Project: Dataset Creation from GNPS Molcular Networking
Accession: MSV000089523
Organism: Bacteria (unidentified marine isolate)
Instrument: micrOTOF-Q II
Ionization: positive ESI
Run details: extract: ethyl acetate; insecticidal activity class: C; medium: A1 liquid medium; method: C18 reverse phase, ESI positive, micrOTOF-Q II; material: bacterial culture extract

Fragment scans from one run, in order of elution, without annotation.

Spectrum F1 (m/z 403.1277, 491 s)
> 103.0553 = 31
> 130.0637 = 53
> 266.0781 = 71
> 267.0941 = 31
> 269.1052 = 33
> 270.0944 = 44
> 272.0977 = 24
> 278.1000 = 51
> 286.0867 = 28
> 287.1047 = 25
> 288.0918 = 29
> 290.1368 = 32
> 297.0978 = 29
> 307.0859 = 35
> 312.1257 = 36
> 339.1248 = 25
> 342.1816 = 29
> 386.1519 = 58
> 387.1529 = 39
> 388.1839 = 26
> 401.1741 = 132
> 403.1273 = 999

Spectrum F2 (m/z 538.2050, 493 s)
> 281.1039 = 227
> 306.1496 = 230
> 310.0570 = 715
> 311.0637 = 267
> 328.0708 = 999
> 329.0681 = 327
> 330.1377 = 227
> 351.1126 = 224
> 363.1356 = 253
> 422.1224 = 233
> 431.1381 = 224
> 436.1424 = 302
> 437.1405 = 264
> 447.2033 = 224
> 474.1809 = 611
> 475.1956 = 256
> 492.1862 = 770
> 510.2136 = 755
> 511.2210 = 258
> 521.1855 = 339
> 535.1763 = 235
> 536.1893 = 732

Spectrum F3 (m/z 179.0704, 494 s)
> 91.0459 = 325
> 103.0529 = 383
> 107.0506 = 308
> 108.0583 = 758
> 109.0699 = 425
> 118.0552 = 333
> 121.0781 = 999
> 149.1633 = 42
> 152.1044 = 333
> 171.0561 = 42

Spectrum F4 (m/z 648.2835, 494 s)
> 270.0381 = 53
> 308.0937 = 36
> 338.0797 = 42
> 355.0862 = 81
> 368.1206 = 43
> 378.0981 = 43
> 386.1321 = 69
> 421.1393 = 81
> 436.1369 = 56
> 437.1385 = 49
> 438.1445 = 999
> 439.1541 = 666
> 440.1549 = 174
> 441.1524 = 79
> 456.1547 = 357
> 457.1563 = 103
> 460.1755 = 47
> 479.1607 = 179
> 480.1739 = 153
> 481.1700 = 46
> 646.2422 = 62
> 648.2893 = 40

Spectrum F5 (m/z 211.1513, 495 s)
> 94.0623 = 41
> 95.0658 = 46
> 96.0770 = 55
> 97.0666 = 72
> 98.0556 = 999
> 99.0601 = 69
> 108.0794 = 55
> 110.0568 = 86
> 112.0226 = 31
> 114.0901 = 380
> 115.0508 = 43
> 122.0816 = 41
> 125.0698 = 35
> 127.0874 = 47
> 137.0641 = 35
> 138.1262 = 245
> 153.0593 = 27
> 154.0777 = 23
> 155.1580 = 22
> 183.1477 = 53

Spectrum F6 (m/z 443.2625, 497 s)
> 111.0503 = 280
> 130.0686 = 348
> 153.0981 = 333
> 233.1234 = 710
> 234.1490 = 309
> 265.0806 = 294
> 267.0645 = 338
> 274.1681 = 594
> 284.0688 = 463
> 301.1348 = 328
> 306.1241 = 323
> 311.0954 = 406
> 313.1049 = 396
> 325.1259 = 357
> 326.0639 = 261
> 333.0843 = 352
> 362.1204 = 314
> 423.1398 = 323
> 424.1779 = 285
> 425.1907 = 488
> 427.1241 = 338
> 441.1639 = 999

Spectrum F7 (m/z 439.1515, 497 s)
> 98.0020 = 234
> 107.0315 = 244
> 115.0587 = 234
> 121.0615 = 516
> 130.0631 = 493
> 140.0814 = 229
> 276.1060 = 277
> 277.1157 = 253
> 281.0831 = 268
> 281.1544 = 311
> 290.1781 = 229
> 296.0885 = 301
> 318.0422 = 244
> 319.1264 = 253
> 344.1419 = 578
> 375.1596 = 397
> 386.0796 = 244
> 393.1908 = 325
> 420.1895 = 273
> 421.1518 = 999
> 423.1458 = 301
> 437.1928 = 636

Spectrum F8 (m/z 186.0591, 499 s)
> 86.9994 = 144
> 98.0575 = 187
> 99.0219 = 382
> 110.9484 = 137
> 112.0168 = 999
> 113.0276 = 554
> 114.0358 = 140
> 115.0579 = 183
> 128.0668 = 191
> 129.0446 = 172
> 144.0548 = 386
> 159.0675 = 176
> 166.0830 = 180

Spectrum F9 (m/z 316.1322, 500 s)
> 104.0431 = 251
> 105.0699 = 362
> 107.0443 = 261
> 108.0426 = 251
> 111.0433 = 241
> 114.0510 = 285
> 115.0516 = 459
> 116.0570 = 464
> 118.0623 = 478
> 130.0566 = 748
> 168.0604 = 314
> 267.0919 = 256
> 269.1096 = 246
> 270.1202 = 999
> 280.1152 = 270
> 282.1527 = 237
> 286.0643 = 256
> 289.0993 = 246
> 298.1161 = 410
> 299.1232 = 251
> 300.1348 = 348
> 314.0919 = 338

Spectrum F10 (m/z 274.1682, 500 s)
> 91.0417 = 196
> 92.0663 = 182
> 94.0617 = 196
> 103.0557 = 187
> 107.0501 = 341
> 115.0568 = 285
> 116.0550 = 159
> 119.0655 = 173
> 122.0575 = 215
> 123.0809 = 182
> 128.9623 = 163
> 130.0605 = 859
> 131.0680 = 490
> 135.0538 = 233
> 136.0600 = 579
> 142.0593 = 149
> 154.0739 = 219
> 170.0543 = 210
> 172.1167 = 210
> 256.0439 = 145
> 256.1231 = 168
> 272.1237 = 999

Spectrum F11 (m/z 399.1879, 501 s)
> 92.0416 = 20
> 105.0540 = 20
> 131.0521 = 30
> 169.0831 = 22
> 262.0592 = 21
> 266.0897 = 28
> 267.1118 = 71
> 285.1458 = 29
> 289.1548 = 26
> 290.0772 = 24
> 292.0936 = 34
> 293.1107 = 23
> 310.1405 = 40
> 337.2041 = 35
> 354.0866 = 26
> 355.1447 = 20
> 365.0871 = 21
> 380.1420 = 32
> 381.1181 = 21
> 397.1646 = 76
> 397.3221 = 27
> 399.1868 = 999

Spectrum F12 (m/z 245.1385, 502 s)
> 91.0499 = 60
> 97.0577 = 23
> 98.0528 = 173
> 102.0442 = 37
> 103.0520 = 572
> 104.0573 = 50
> 105.0684 = 46
> 112.0252 = 37
> 120.0794 = 999
> 121.0815 = 96
> 125.0684 = 67
> 126.0691 = 27
> 131.0482 = 39
> 137.0717 = 33
> 153.0666 = 43
> 154.0729 = 155
> 172.1103 = 26

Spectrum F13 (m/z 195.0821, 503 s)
> 94.0586 = 372
> 95.0658 = 132
> 96.0778 = 141
> 98.0581 = 144
> 104.0795 = 149
> 105.0327 = 466
> 106.0565 = 688
> 107.0676 = 208
> 108.0800 = 328
> 113.0669 = 141
> 115.0494 = 290
> 121.0719 = 999
> 122.0766 = 161
> 123.0781 = 234
> 124.0401 = 231
> 125.0686 = 472
> 134.0743 = 167
> 135.0885 = 152
> 143.0719 = 138
> 146.0825 = 135
> 150.1034 = 158
> 177.0935 = 138

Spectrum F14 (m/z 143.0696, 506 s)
> 60.8849 = 71
> 112.0246 = 774
> 112.3327 = 88
> 113.0272 = 999
> 126.2680 = 187

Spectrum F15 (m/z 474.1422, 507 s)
> 142.0599 = 254
> 261.0967 = 277
> 272.0752 = 303
> 291.1075 = 343
> 294.1066 = 290
> 300.0449 = 303
> 311.1186 = 236
> 314.1336 = 241
> 316.1205 = 321
> 328.1634 = 348
> 338.1299 = 268
> 342.1481 = 254
> 361.1491 = 254
> 391.1112 = 277
> 399.1071 = 285
> 401.1200 = 794
> 402.1111 = 468
> 411.1554 = 317
> 454.2036 = 428
> 457.1665 = 259
> 471.2188 = 308
> 472.1752 = 999

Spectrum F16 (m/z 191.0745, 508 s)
> 87.0437 = 54
> 91.0515 = 239
> 92.0439 = 185
> 94.0369 = 299
> 96.0776 = 269
> 103.0421 = 185
> 104.0508 = 580
> 105.0410 = 999
> 106.0648 = 227
> 109.0779 = 233
> 115.0571 = 180
> 117.0582 = 389
> 120.0477 = 263
> 129.0388 = 263
> 130.0634 = 209
> 147.0547 = 287
> 174.0540 = 185

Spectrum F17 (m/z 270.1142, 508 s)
> 92.0423 = 57
> 94.0490 = 69
> 99.0508 = 67
> 103.0522 = 156
> 104.0598 = 60
> 107.0664 = 122
> 109.0751 = 104
> 110.0568 = 58
> 115.0546 = 154
> 116.0609 = 224
> 126.0691 = 78
> 128.0503 = 121
> 129.0904 = 56
> 130.0706 = 113
> 135.0461 = 68
> 136.1038 = 62
> 154.0625 = 154
> 168.0704 = 97
> 253.1060 = 56
> 254.0841 = 83
> 268.0758 = 136
> 270.1106 = 999

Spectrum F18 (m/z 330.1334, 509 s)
> 115.0508 = 100
> 117.0468 = 73
> 125.0687 = 223
> 130.0658 = 90
> 132.0492 = 98
> 146.0617 = 52
> 158.0574 = 61
> 268.0834 = 69
> 269.1054 = 52
> 271.1335 = 59
> 272.1276 = 72
> 283.0962 = 52
> 284.1249 = 207
> 288.1381 = 235
> 294.0897 = 141
> 310.0856 = 82
> 312.1122 = 999
> 313.1155 = 257
> 314.1363 = 69
> 315.1174 = 72
> 328.1278 = 111
> 330.1338 = 619

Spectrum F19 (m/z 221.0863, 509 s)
> 89.0292 = 185
> 95.0419 = 472
> 105.0664 = 280
> 107.0786 = 315
> 109.0279 = 999
> 110.0276 = 267
> 113.0358 = 267
> 114.0226 = 205
> 115.0457 = 226
> 116.0431 = 308
> 120.0828 = 274
> 121.0565 = 547
> 128.0504 = 260
> 129.0347 = 329
> 130.0623 = 479
> 133.0765 = 527
> 134.0704 = 240
> 135.0858 = 233
> 136.0991 = 123
> 137.1022 = 322
> 161.0123 = 171
> 166.0572 = 219

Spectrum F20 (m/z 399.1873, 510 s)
> 98.0918 = 58
> 110.0525 = 36
> 267.1176 = 103
> 269.0979 = 36
> 274.0867 = 47
> 279.1826 = 34
> 281.0883 = 37
> 283.1204 = 36
> 286.1101 = 33
> 293.1310 = 33
> 323.1432 = 49
> 337.0860 = 37
> 338.2395 = 38
> 340.1207 = 38
> 354.1496 = 29
> 356.1290 = 40
> 357.1069 = 33
> 381.1245 = 29
> 382.1687 = 78
> 397.1542 = 82
> 397.3146 = 36
> 399.1850 = 999

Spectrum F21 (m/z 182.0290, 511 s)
> 93.0623 = 97
> 94.0625 = 184
> 94.9844 = 126
> 95.9958 = 94
> 97.0103 = 189
> 97.9983 = 123
> 99.0069 = 210
> 100.0110 = 162
> 104.0596 = 97
> 110.0669 = 128
> 112.9950 = 85
> 114.0631 = 206
> 115.0497 = 135
> 121.0604 = 109
> 122.0002 = 223
> 123.0095 = 629
> 124.0202 = 573
> 129.9940 = 232
> 136.0222 = 999
> 137.0221 = 254
> 164.0145 = 984
> 166.0116 = 196

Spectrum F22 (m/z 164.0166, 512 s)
> 96.0817 = 147
> 103.0591 = 204
> 105.0705 = 999
> 106.0707 = 132
> 108.0401 = 158
> 111.9792 = 113
> 119.8820 = 38
> 121.0742 = 162
> 146.0536 = 117

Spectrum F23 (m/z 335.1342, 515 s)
> 115.0622 = 53
> 120.0480 = 156
> 121.0410 = 39
> 129.0505 = 38
> 130.0629 = 156
> 136.0623 = 999
> 137.0619 = 63
> 148.0673 = 185
> 204.1180 = 86
> 274.1251 = 68
> 275.1159 = 161
> 276.1688 = 214
> 280.0984 = 38
> 293.1187 = 79
> 315.1294 = 40
> 316.1073 = 68
> 317.1209 = 63
> 318.1181 = 45
> 319.0843 = 42
> 319.2802 = 46
> 333.1382 = 65
> 335.1378 = 341

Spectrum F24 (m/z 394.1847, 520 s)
> 111.0547 = 180
> 130.0637 = 362
> 131.0674 = 34
> 284.1375 = 999
> 285.1411 = 167
> 296.1406 = 61
> 312.1295 = 25
> 375.1602 = 26
> 377.1188 = 29
> 392.1483 = 36

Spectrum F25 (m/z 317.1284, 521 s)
> 91.0460 = 23
> 103.0533 = 29
> 107.0419 = 32
> 117.0562 = 28
> 118.0622 = 54
> 130.0616 = 79
> 144.0742 = 47
> 154.0664 = 52
> 158.0715 = 24
> 258.1097 = 30
> 269.1005 = 58
> 270.0982 = 22
> 271.1239 = 44
> 272.1146 = 72
> 282.1211 = 35
> 283.1082 = 20
> 298.1504 = 29
> 299.1180 = 999
> 300.1200 = 348
> 301.1165 = 22

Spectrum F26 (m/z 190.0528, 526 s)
> 89.0329 = 487
> 90.0376 = 97
> 102.0262 = 49
> 103.0403 = 29
> 115.0400 = 51
> 116.0478 = 999
> 117.0494 = 85
> 119.0418 = 37
> 127.0413 = 23
> 128.0457 = 127
> 129.0456 = 77
> 130.0383 = 38
> 134.0539 = 39
> 135.0812 = 21
> 144.0439 = 48
> 172.0457 = 201
> 173.0406 = 37
> 190.0502 = 58

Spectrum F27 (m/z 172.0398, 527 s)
> 54.9597 = 565
> 89.0308 = 454
> 101.0341 = 504
> 103.0468 = 676
> 108.9418 = 151
> 112.0125 = 797
> 113.0482 = 313
> 116.0431 = 999
> 142.0629 = 293
> 144.0370 = 293
> 167.0719 = 484
> 172.0380 = 404

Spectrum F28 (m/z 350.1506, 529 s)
> 96.0494 = 46
> 99.0564 = 44
> 102.0410 = 48
> 103.0548 = 186
> 111.1109 = 45
> 122.0627 = 98
> 130.0648 = 999
> 131.0632 = 128
> 132.0790 = 80
> 133.0551 = 77
> 241.0925 = 96
> 260.1066 = 74
> 262.1259 = 67
> 287.0724 = 48
> 288.0925 = 55
> 294.1062 = 46
> 298.1099 = 45
> 308.1039 = 54
> 330.1685 = 116
> 332.1922 = 68
> 334.0969 = 58
> 348.1703 = 191

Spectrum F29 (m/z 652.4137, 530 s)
> 177.1332 = 58
> 284.1405 = 82
> 306.1354 = 83
> 308.1239 = 109
> 314.1165 = 99
> 327.1478 = 90
> 333.1046 = 68
> 341.1182 = 166
> 342.1096 = 74
> 353.2286 = 84
> 369.1573 = 68
> 380.1916 = 61
> 474.1858 = 77
> 516.1246 = 63
> 591.3596 = 133
> 634.2015 = 60
> 635.3799 = 999
> 636.3743 = 345
> 637.3912 = 118
> 644.8845 = 68
> 649.1105 = 65
> 650.2996 = 73

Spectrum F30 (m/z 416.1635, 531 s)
> 102.0472 = 80
> 115.0588 = 85
> 120.0740 = 180
> 128.0495 = 130
> 130.0675 = 381
> 147.0566 = 91
> 255.1574 = 96
> 256.0577 = 110
> 269.0931 = 81
> 282.0993 = 103
> 297.1105 = 93
> 324.1171 = 85
> 326.0896 = 85
> 329.1489 = 91
> 356.1706 = 95
> 369.1704 = 101
> 371.1228 = 96
> 383.1935 = 85
> 400.1718 = 118
> 413.1521 = 85
> 414.1695 = 268
> 416.1576 = 999
